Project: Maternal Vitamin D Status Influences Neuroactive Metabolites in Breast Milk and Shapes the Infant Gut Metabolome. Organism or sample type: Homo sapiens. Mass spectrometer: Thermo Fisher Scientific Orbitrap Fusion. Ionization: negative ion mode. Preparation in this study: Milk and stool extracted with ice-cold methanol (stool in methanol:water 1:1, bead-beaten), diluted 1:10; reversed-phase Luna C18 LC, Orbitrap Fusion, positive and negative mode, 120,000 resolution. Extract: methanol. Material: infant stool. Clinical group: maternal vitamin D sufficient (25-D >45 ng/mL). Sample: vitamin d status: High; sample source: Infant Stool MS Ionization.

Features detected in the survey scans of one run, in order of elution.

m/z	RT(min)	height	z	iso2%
530.3021	21.54	3.5e4	-	-
144.0666	21.55	5.1e4	-	-
464.2782	21.55	4.4e4	-	-
608.3177	21.56	4.5e4	1	7
474.8791	21.56	4.0e4	-	-
428.8735	21.56	2.4e4	-	-
509.2968	21.57	4.1e4	-	-
472.8820	21.57	2.1e4	-	-
112.9855	21.59	7.6e4	-	-
612.2605	21.60	2.7e4	1	-
192.9288	21.61	3.3e4	-	-
117.0192	21.62	5.1e4	-	-
476.8761	21.62	3.4e4	1	42
382.2959	21.62	2.9e4	1	-
158.0823	21.62	1.3e5	-	-
117.9286	21.64	5.2e4	-	-
533.2791	21.65	6.8e4	1	-
487.2371	21.65	6.3e4	-	-
309.2070	21.65	3.1e4	1	-
387.1843	21.65	2.9e4	-	-
362.9824	21.66	2.6e4	-	-
144.9234	21.68	4.1e4	-	-
145.0506	21.68	3.0e4	-	-
488.2405	21.68	2.1e4	-	-
117.9286	21.69	4.7e4	-	-
445.1900	21.74	2.2e4	1	-
112.9855	21.74	7.8e4	-	-
117.9286	21.74	5.2e4	-	-
144.9234	21.76	4.2e4	-	-
543.2464	21.76	2.5e4	-	-
112.9855	21.77	8.2e4	-	-
146.9233	21.77	2.1e4	-	-
115.9206	21.78	4.0e4	-	-
542.2430	21.80	7.6e4	-	-
117.9286	21.80	5.0e4	-	-
411.3590	21.80	3.8e4	1	-
545.2620	21.80	2.1e4	1	-
100.9335	21.80	2.8e4	-	-
145.0506	21.82	3.7e4	-	-
362.9555	21.82	2.4e4	-	-
544.2587	21.84	8.0e4	-	-
362.9827	21.84	2.5e4	-	-
117.0192	21.88	4.7e4	-	-
520.2658	21.89	8.5e4	1	3
552.2035	21.89	7.1e4	1	7
597.2003	21.89	2.6e4	-	-
598.2074	21.89	2.0e4	1	83
112.9855	21.91	5.8e4	-	-
531.3054	21.99	4.5e4	-	-
480.3095	22.01	9.3e4	1	6
135.0829	22.01	4.1e4	-	-
135.0846	22.01	2.1e4	-	-
131.0713	22.02	6.1e4	-	-
540.3626	22.03	3.4e4	-	-
145.0506	22.05	2.3e4	-	-
540.3695	22.06	2.3e4	-	-
129.0556	22.06	6.3e4	-	-
540.3064	22.07	6.4e4	-	-
608.3177	22.08	1.3e5	-	-
612.2605	22.08	1.1e5	1	9
532.2998	22.08	5.7e4	-	-
145.0505	22.09	2.3e4	-	-
613.3799	22.11	5.1e4	-	-
144.0666	22.11	4.3e4	-	-
371.2547	22.11	2.8e4	-	-
609.3210	22.13	3.8e4	1	-
145.0506	22.14	2.6e4	-	-
362.9554	22.14	2.1e4	-	-
117.0192	22.14	4.4e4	-	-
530.2798	22.15	4.6e4	-	-
362.9827	22.17	2.6e4	-	-
426.2859	22.18	3.5e4	-	-
512.2688	22.19	7.7e4	-	-
427.1794	22.22	3.0e4	1	-
513.2721	22.22	2.5e4	-	-
112.9855	22.23	7.5e4	-	-
144.9234	22.23	3.4e4	-	-
117.0192	22.26	4.7e4	-	-
515.2878	22.27	5.7e4	-	-
362.9557	22.27	2.5e4	-	-
429.1950	22.27	1.0e5	-	-
129.0557	22.27	8.3e4	-	-
131.0713	22.27	7.0e4	-	-
115.9206	22.27	3.7e4	-	-
383.1530	22.28	3.6e4	1	-
117.9286	22.29	5.1e4	-	-
146.9386	22.29	4.4e4	-	-
533.2792	22.29	4.3e4	-	-
145.0506	22.29	2.8e4	-	-
548.2981	22.29	2.6e4	-	-
430.1984	22.30	2.1e4	-	-
511.2736	22.30	2.6e4	-	-
443.1743	22.31	1.1e5	-	-
117.9286	22.31	4.9e4	-	-
192.9288	22.33	3.2e4	-	-
145.9308	22.34	3.2e4	-	-
115.9206	22.35	4.1e4	-	-
444.1777	22.36	2.5e4	-	-
117.9286	22.37	4.8e4	-	-
362.9828	22.38	2.5e4	-	-
